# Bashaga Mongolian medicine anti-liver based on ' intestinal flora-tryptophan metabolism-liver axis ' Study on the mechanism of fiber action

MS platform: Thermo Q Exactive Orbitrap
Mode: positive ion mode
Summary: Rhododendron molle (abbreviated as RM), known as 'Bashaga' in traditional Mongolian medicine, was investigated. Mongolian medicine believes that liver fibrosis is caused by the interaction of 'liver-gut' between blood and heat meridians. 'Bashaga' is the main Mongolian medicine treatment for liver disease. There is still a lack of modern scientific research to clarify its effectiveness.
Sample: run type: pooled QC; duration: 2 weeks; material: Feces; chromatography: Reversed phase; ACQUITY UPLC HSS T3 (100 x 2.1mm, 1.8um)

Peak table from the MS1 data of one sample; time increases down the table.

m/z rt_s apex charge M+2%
448.2950 615 5.8e6 1 -
156.9909 615 3.6e6 - -
423.3622 617 4.3e7 1 5
567.4046 617 1.1e7 1 -
441.3729 617 9.3e6 1 -
313.2737 617 5.4e6 1 -
111.5223 617 4.4e6 - -
585.4149 617 3.6e6 - -
409.3102 617 3.2e6 1 -
405.3517 617 3.0e6 - -
311.2582 619 6.3e6 1 -
132.5314 619 4.0e6 - -
333.2401 619 3.9e6 1 -
540.5355 619 3.6e6 1 -
428.3162 619 3.3e6 1 -
183.0102 619 3.1e6 - -
141.9836 621 1.3e7 1 13
443.3522 621 5.1e6 1 -
425.3418 621 5.0e6 1 -
305.2477 621 4.2e6 1 -
207.0177 621 4.0e6 1 42
311.6794 621 3.9e6 2 -
310.6793 621 3.5e6 - -
481.3657 623 3.5e6 - -
139.9881 626 3.3e7 - -
181.0146 626 7.2e6 - -
393.3517 626 6.4e6 1 -
411.3623 628 1.4e7 1 -
282.2793 628 3.1e6 - -
357.3000 632 4.7e7 1 -
339.2896 632 4.2e7 1 -
265.2528 632 2.4e7 1 -
154.9904 632 1.1e7 1 -
337.1673 632 8.4e6 1 37
182.9854 632 5.5e6 - -
247.2422 632 4.2e6 - -
263.2372 632 2.9e6 - -
169.9775 632 2.9e6 - -
184.9858 634 6.2e6 1 38
279.2321 634 5.1e6 1 -
499.3400 636 1.4e7 1 -
311.2582 636 9.6e6 1 -
459.3473 636 5.5e6 1 -
501.2980 636 5.2e6 - -
497.3603 636 5.0e6 1 -
499.3711 636 4.1e6 2 -
483.3660 638 7.2e6 - -
477.3588 638 5.7e6 2 -
270.2793 638 5.4e6 - -
621.4701 638 5.3e6 1 -
479.8364 638 2.8e6 2 -
455.3458 640 4.6e6 2 -
369.2978 640 3.7e6 - -
457.8233 640 3.4e6 2 -
297.2790 645 1.0e8 1 2
265.2528 645 2.4e7 1 -
336.2898 645 2.0e7 1 -
247.2422 645 6.5e6 - -
283.2633 645 5.1e6 - -
315.2896 645 4.3e6 - -
848.6303 645 4.0e6 1 -
110.0205 647 3.1e7 - -
804.6041 647 9.2e6 1 13
809.5592 647 3.5e6 1 -
760.5778 649 9.0e6 1 12
483.3816 649 2.8e6 1 -
716.5517 651 1.2e7 1 9
591.4597 651 1.2e7 1 -
569.4778 651 8.5e6 1 -
413.3416 651 4.0e6 1 -
562.3876 651 3.1e6 2 -
721.5067 651 3.0e6 1 -
540.3749 653 4.4e6 - -
542.8526 653 3.1e6 - -
672.5256 655 1.2e7 1 -
520.8396 655 3.9e6 2 -
677.4807 655 3.3e6 - -
628.4995 657 1.3e7 1 8
273.2578 657 6.3e6 - -
641.4354 657 3.1e6 2 -
633.4540 657 2.9e6 - -
313.2738 660 9.8e6 1 24
584.4734 660 9.3e6 1 -
335.2558 660 7.9e6 1 -
299.2582 660 4.0e6 - -
619.4212 660 3.8e6 2 -
621.8990 660 3.3e6 2 -
589.4284 660 2.9e6 - -
411.3622 662 1.4e8 1 4
328.3211 662 2.8e7 1 -
393.3516 662 2.6e7 1 4
217.1953 662 6.9e6 1 -
540.4474 662 6.8e6 1 -
615.4597 662 6.5e6 1 -
597.4084 662 4.8e6 2 -
599.8860 662 4.1e6 2 -
177.1639 662 3.8e6 - -
193.1590 662 3.5e6 - -
545.4021 662 2.9e6 - -
189.1640 664 6.5e6 - -
575.3954 664 6.4e6 2 -
577.8731 664 5.0e6 2 -
496.4211 664 4.2e6 1 -
643.4907 664 3.6e6 - -
203.1796 664 3.5e6 - -
468.3212 666 1.2e7 1 5
553.3825 666 9.5e6 2 -
446.3390 666 8.6e6 1 -
555.8599 666 7.7e6 2 -
533.8469 666 5.7e6 2 -
483.3085 666 3.4e6 - -
284.2947 666 2.8e6 - -
531.3691 668 5.5e6 2 -
308.2947 668 4.6e6 1 -
956.6519 670 8.1e6 1 18
961.6071 670 6.6e6 1 -
511.8339 670 3.9e6 2 -
485.3605 672 1.6e7 1 -
912.6254 672 9.1e6 1 -
917.5808 672 5.8e6 1 -
613.4441 672 4.9e6 - -
645.4701 672 3.3e6 1 -
868.5991 674 8.2e6 1 -
873.5545 674 6.7e6 1 -
824.5725 674 5.6e6 1 -
829.5281 674 4.7e6 1 -
780.5462 676 2.9e6 1 -
785.5017 676 2.8e6 1 -
403.3573 679 5.7e6 - -
427.3572 681 4.4e7 1 5
409.3466 681 4.3e7 1 -
245.1901 681 4.0e6 - -
445.3680 681 3.5e6 1 -
406.3294 683 1.0e7 1 3
872.6304 683 5.9e6 1 -
338.3418 683 5.0e6 1 -
828.6043 685 5.9e6 1 -
784.5778 687 6.4e6 1 -
740.5514 689 4.3e6 - -
615.4596 691 5.5e6 - -
696.5252 691 3.8e6 1 -
112.0184 694 6.7e6 - -
652.4993 694 3.0e6 - -
293.2476 696 7.6e6 1 -
481.3502 696 2.9e6 - -
617.4750 698 4.2e6 1 -
437.3239 698 3.4e6 - -
279.2320 698 3.0e6 1 -
459.3471 700 1.9e7 1 -
425.3779 704 5.8e6 1 -
433.2850 709 4.4e7 1 -
432.2777 709 8.7e6 - -
417.2540 709 5.0e6 - -
409.3467 711 1.0e7 1 -
427.3573 711 4.3e6 1 -
284.2948 715 6.2e7 1 -
411.3623 715 4.3e6 1 -
407.3674 717 7.6e6 1 -
465.3706 717 6.2e6 1 -
425.3415 717 3.1e6 1 -
146.1177 724 6.5e6 - -
310.3105 726 4.1e6 1 -
111.0207 728 2.7e7 - -
112.0184 728 1.0e7 - -
447.2868 728 3.0e6 1 -
201.9758 728 2.8e6 - -
131.5337 734 6.6e6 - -
352.2846 739 2.8e6 1 -
463.3547 741 4.8e6 - -
423.3622 741 3.2e6 1 -
605.4751 745 1.9e7 1 -
427.3571 745 1.3e7 1 -
112.0184 745 1.1e7 - -
583.4931 745 1.0e7 1 -
468.3574 745 5.6e6 1 -
326.3418 745 3.1e6 - -
165.0912 745 3.0e6 1 -
629.4752 745 2.9e6 1 -
110.0205 747 7.3e6 - -
107.9674 749 3.4e6 - -
102.0919 751 3.3e6 - -
445.3678 753 1.7e7 1 -
310.3105 753 3.2e6 - -
393.2976 760 1.2e7 1 -
415.3571 760 4.7e6 1 -
437.3392 762 3.9e6 1 -
397.3467 762 3.1e6 1 -
425.3779 768 5.4e6 1 -
568.4272 771 1.0e7 1 -
110.0205 771 6.3e6 - -
567.4199 771 5.7e6 - -
584.4220 771 3.2e6 1 12
102.0919 771 3.2e6 - -
